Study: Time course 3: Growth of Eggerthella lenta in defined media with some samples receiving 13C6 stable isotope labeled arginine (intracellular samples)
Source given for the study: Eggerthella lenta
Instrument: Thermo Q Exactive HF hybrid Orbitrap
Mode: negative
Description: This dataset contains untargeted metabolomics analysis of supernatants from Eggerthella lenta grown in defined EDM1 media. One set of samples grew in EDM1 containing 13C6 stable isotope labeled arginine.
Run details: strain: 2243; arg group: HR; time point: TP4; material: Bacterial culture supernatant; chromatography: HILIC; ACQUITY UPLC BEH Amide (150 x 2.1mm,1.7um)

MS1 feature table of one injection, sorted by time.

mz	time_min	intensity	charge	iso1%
94.981	8.92	1.5e4	-	-
103.040	8.92	1.5e4	-	-
100.953	8.92	1.4e4	-	-
207.051	8.92	1.4e4	-	-
239.903	8.92	1.4e4	-	-
99.926	8.93	2.0e5	-	-
223.909	8.93	6.2e4	-	-
140.986	8.94	2.6e4	-	-
89.025	8.95	1.8e5	-	-
130.051	8.95	1.5e5	-	-
167.997	8.95	5.8e4	-	-
347.059	8.95	5.3e4	-	-
136.892	8.95	5.0e4	-	-
346.056	8.95	4.6e4	-	-
273.891	8.95	4.4e4	-	-
258.916	8.95	3.7e4	-	-
348.063	8.95	3.3e4	1	32
187.861	8.95	1.7e4	-	-
140.917	8.95	1.3e4	-	-
224.909	8.95	1.3e4	-	-
177.903	8.97	7.1e4	-	-
196.104	8.97	4.0e4	-	-
335.891	8.97	1.6e4	-	-
175.072	8.97	1.3e4	-	-
134.895	8.98	1.6e5	-	-
91.020	8.98	5.2e4	-	-
115.944	8.98	3.0e4	-	-
207.919	8.98	2.8e4	-	-
135.895	8.98	2.1e4	-	-
184.916	8.98	2.0e4	-	-
285.909	8.98	1.7e4	-	-
237.871	8.98	1.3e4	-	-
129.976	8.99	1.1e5	-	-
197.963	8.99	4.1e4	-	-
61.997	8.99	3.0e4	-	-
116.951	8.99	2.1e4	-	-
148.970	8.99	1.9e4	-	-
113.008	8.99	1.6e4	-	-
116.907	8.99	1.4e4	-	-
178.903	8.99	1.3e4	-	-
144.956	8.99	1.3e4	-	-
91.007	9.00	2.1e4	-	-
316.910	9.00	1.9e4	-	-
240.871	9.00	1.7e4	-	-
170.833	9.00	1.3e4	-	-
188.933	9.02	1.9e4	-	-
194.924	9.02	1.9e4	-	-
134.865	9.03	3.8e4	-	-
393.023	9.03	1.8e4	-	-
325.036	9.04	1.4e5	1	34
422.954	9.04	4.8e4	-	-
392.020	9.04	4.0e4	-	-
423.957	9.04	3.8e4	1	26
421.006	9.04	3.5e4	-	-
195.906	9.04	3.2e4	-	-
412.998	9.04	2.7e4	-	-
422.009	9.04	2.2e4	1	30
408.007	9.04	2.1e4	-	-
442.988	9.04	1.9e4	-	-
159.939	9.04	1.5e4	-	-
386.025	9.04	1.4e4	-	-
112.989	9.04	1.3e4	-	-
391.016	9.06	7.3e4	-	-
98.949	9.06	1.6e4	-	-
117.929	9.07	1.6e5	-	-
119.947	9.07	4.6e4	-	-
118.927	9.07	4.1e4	-	-
180.973	9.07	2.4e4	-	-
180.900	9.07	2.2e4	-	-
102.957	9.07	2.0e4	-	-
136.863	9.07	1.9e4	-	-
146.928	9.07	1.4e4	-	-
213.880	9.08	1.6e5	-	-
215.877	9.08	6.5e4	-	-
132.868	9.08	6.1e4	-	-
201.906	9.08	4.7e4	1	13
214.880	9.08	3.6e4	-	-
326.904	9.08	2.8e4	-	-
229.901	9.08	2.2e4	-	-
146.933	9.08	1.9e4	-	-
112.963	9.08	1.7e4	-	-
189.858	9.08	1.5e4	-	-
222.044	9.08	1.4e4	-	-
294.831	9.08	1.3e4	-	-
255.822	9.09	2.4e4	-	-
248.961	9.09	2.1e4	-	-
257.819	9.09	2.1e4	-	-
130.051	9.11	1.3e5	-	-
165.075	9.11	1.0e5	-	-
166.078	9.11	3.7e4	-	-
199.851	9.11	2.5e4	-	-
115.925	9.12	2.2e4	-	-
441.022	9.12	1.8e4	-	-
204.932	9.12	1.8e4	-	-
372.031	9.13	1.4e5	-	-
352.045	9.13	9.3e4	-	-
373.034	9.13	7.0e4	-	-
449.974	9.13	6.0e4	-	-
448.026	9.13	5.5e4	-	-
450.977	9.13	3.9e4	-	-
449.030	9.13	3.0e4	-	-
440.019	9.13	3.0e4	-	-
470.008	9.13	2.5e4	-	-
435.027	9.13	2.2e4	1	46
471.956	9.13	1.9e4	-	-
471.011	9.13	1.5e4	-	-
472.959	9.13	1.4e4	-	-
156.030	9.13	1.4e4	-	-
87.513	9.13	1.4e4	-	-
248.922	9.15	1.7e5	-	-
447.146	9.15	6.3e4	1	45
446.142	9.15	5.9e4	-	-
221.903	9.15	1.9e4	-	-
91.000	9.15	1.8e4	-	-
143.916	9.15	1.6e4	-	-
91.008	9.15	1.6e4	-	-
90.989	9.16	4.0e4	-	-
115.943	9.16	2.8e4	-	-
115.899	9.16	1.9e4	-	-
225.898	9.16	1.6e4	-	-
116.907	9.16	1.4e4	-	-
133.034	9.17	1.8e5	-	-
217.008	9.17	2.2e4	-	-
249.922	9.17	1.9e4	-	-
155.866	9.17	1.6e4	-	-
231.955	9.17	1.3e4	-	-
78.959	9.18	8.7e4	-	-
161.914	9.18	6.8e4	-	-
181.947	9.18	6.3e4	-	-
232.945	9.18	3.6e4	-	-
264.882	9.18	3.3e4	-	-
153.869	9.18	2.7e4	-	-
284.916	9.18	2.5e4	-	-
148.919	9.18	1.3e4	-	-
216.854	9.20	6.2e4	-	-
336.888	9.20	4.4e4	-	-
316.854	9.20	3.5e4	-	-
231.996	9.20	3.4e4	-	-
421.006	9.20	3.2e4	-	-
362.876	9.20	3.2e4	-	-
179.892	9.20	2.9e4	-	-
237.898	9.21	1.9e5	-	-
296.820	9.21	7.1e4	-	-
335.875	9.21	4.6e4	-	-
166.975	9.21	3.6e4	-	-
422.009	9.21	1.7e4	-	-
544.798	9.22	2.3e4	-	-
357.836	9.22	2.1e4	-	-
496.864	9.22	2.0e4	-	-
98.956	9.22	1.8e4	-	-
178.051	9.22	1.6e4	-	-
167.997	9.23	1.5e4	-	-
130.051	9.24	1.6e5	-	-
158.925	9.24	1.4e5	-	-
610.801	9.24	9.3e4	-	-
152.002	9.24	8.0e4	-	-
73.233	9.24	7.5e4	-	-
392.905	9.24	6.8e4	-	-
684.832	9.24	6.7e4	-	-
179.885	9.24	5.1e4	-	-
88.040	9.24	4.7e4	-	-
97.726	9.24	2.4e4	-	-
276.852	9.24	2.4e4	-	-
639.768	9.24	2.2e4	-	-
91.007	9.24	2.0e4	-	-
97.727	9.24	2.0e4	-	-
642.776	9.24	1.5e4	-	-
512.823	9.25	1.7e5	-	-
78.946	9.25	1.0e5	-	-
73.231	9.25	9.5e4	-	-
80.963	9.25	4.7e4	-	-
782.809	9.25	3.8e4	-	-
490.882	9.25	2.4e4	-	-
78.973	9.26	7.0e4	-	-
78.947	9.26	6.4e4	-	-
804.791	9.26	2.5e4	-	-
114.020	9.27	2.0e4	-	-
194.938	9.28	1.9e5	-	-
276.861	9.28	1.7e5	1	13
176.891	9.28	5.4e4	-	-
212.132	9.28	2.2e4	-	-
472.816	9.28	1.7e4	-	-
292.877	9.28	1.5e4	-	-
118.051	9.29	1.9e5	-	-
414.846	9.29	6.9e4	-	-
293.928	9.29	5.1e4	-	-
292.909	9.29	4.9e4	-	-
374.839	9.29	3.0e4	-	-
97.239	9.29	2.8e4	-	-
96.701	9.29	2.6e4	-	-
508.995	9.29	2.5e4	-	-
131.054	9.29	2.4e4	-	-
132.946	9.29	1.5e4	-	-
194.903	9.30	1.0e5	-	-
293.020	9.30	6.2e4	-	-
294.872	9.32	2.0e5	1	11
90.988	9.32	5.3e4	-	-
608.837	9.33	9.9e4	-	-
542.797	9.33	7.2e4	-	-
706.814	9.33	5.9e4	-	-
